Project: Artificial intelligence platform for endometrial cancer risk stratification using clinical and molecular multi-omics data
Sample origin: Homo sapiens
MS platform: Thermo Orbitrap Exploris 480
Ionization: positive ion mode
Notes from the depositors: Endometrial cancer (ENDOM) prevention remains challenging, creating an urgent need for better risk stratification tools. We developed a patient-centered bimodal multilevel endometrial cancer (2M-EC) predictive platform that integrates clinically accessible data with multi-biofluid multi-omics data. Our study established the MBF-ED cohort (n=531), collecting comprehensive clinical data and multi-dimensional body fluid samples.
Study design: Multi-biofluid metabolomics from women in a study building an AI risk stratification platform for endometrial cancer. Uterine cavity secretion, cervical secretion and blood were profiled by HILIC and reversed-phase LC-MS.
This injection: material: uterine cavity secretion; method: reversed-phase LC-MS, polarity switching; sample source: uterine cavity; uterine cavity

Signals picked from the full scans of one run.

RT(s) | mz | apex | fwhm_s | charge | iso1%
520 | 326.709 | 3.4e6 | 3 | - | -
520 | 336.325 | 2.5e6 | 5 | - | -
521 | 416.305 | 1.3e7 | 3 | - | -
521 | 318.196 | 1.0e7 | 4 | 2 | 25
521 | 462.297 | 8.4e6 | 4 | - | -
521 | 352.321 | 5.4e6 | 4 | - | -
521 | 212.160 | 2.7e6 | 3 | - | -
521 | 285.279 | 2.4e6 | 9 | - | -
521 | 476.306 | 3.2e6 | 6 | - | -
522 | 89.624 | 1.2e7 | 3 | - | -
522 | 89.952 | 5.8e6 | 3 | - | -
522 | 825.609 | 3.3e6 | 3 | - | -
523 | 752.561 | 6.2e6 | 5 | - | -
523 | 413.797 | 5.9e6 | 3 | - | -
523 | 201.153 | 3.3e6 | 3 | - | -
524 | 84.732 | 1.3e7 | 3 | - | -
524 | 85.060 | 6.5e6 | 3 | - | -
525 | 245.227 | 8.4e6 | 3 | - | -
525 | 316.230 | 4.4e6 | 13 | - | -
525 | 506.324 | 6.4e6 | 5 | - | -
526 | 79.840 | 1.4e7 | 3 | - | -
526 | 570.282 | 6.7e6 | 4 | - | -
526 | 179.140 | 4.8e6 | 3 | - | -
526 | 100.112 | 3.1e6 | 17 | - | -
527 | 80.168 | 8.5e6 | 3 | - | -
527 | 506.360 | 8.4e6 | 5 | 1 | 42
527 | 438.379 | 8.4e6 | 3 | - | -
527 | 351.323 | 7.6e6 | 3 | - | -
527 | 367.261 | 7.5e6 | 3 | - | -
527 | 741.545 | 7.4e6 | 3 | - | -
527 | 77.726 | 6.3e6 | 3 | - | -
527 | 421.352 | 5.3e6 | 3 | - | -
527 | 782.085 | 5.4e6 | 3 | - | -
527 | 632.171 | 3.7e6 | 24 | - | -
527 | 135.084 | 3.5e6 | 9 | - | -
528 | 459.279 | 7.5e6 | 3 | - | -
528 | 75.388 | 3.6e6 | 3 | - | -
529 | 74.948 | 1.4e7 | 3 | - | -
529 | 75.276 | 9.2e6 | 3 | - | -
529 | 72.834 | 8.3e6 | 3 | - | -
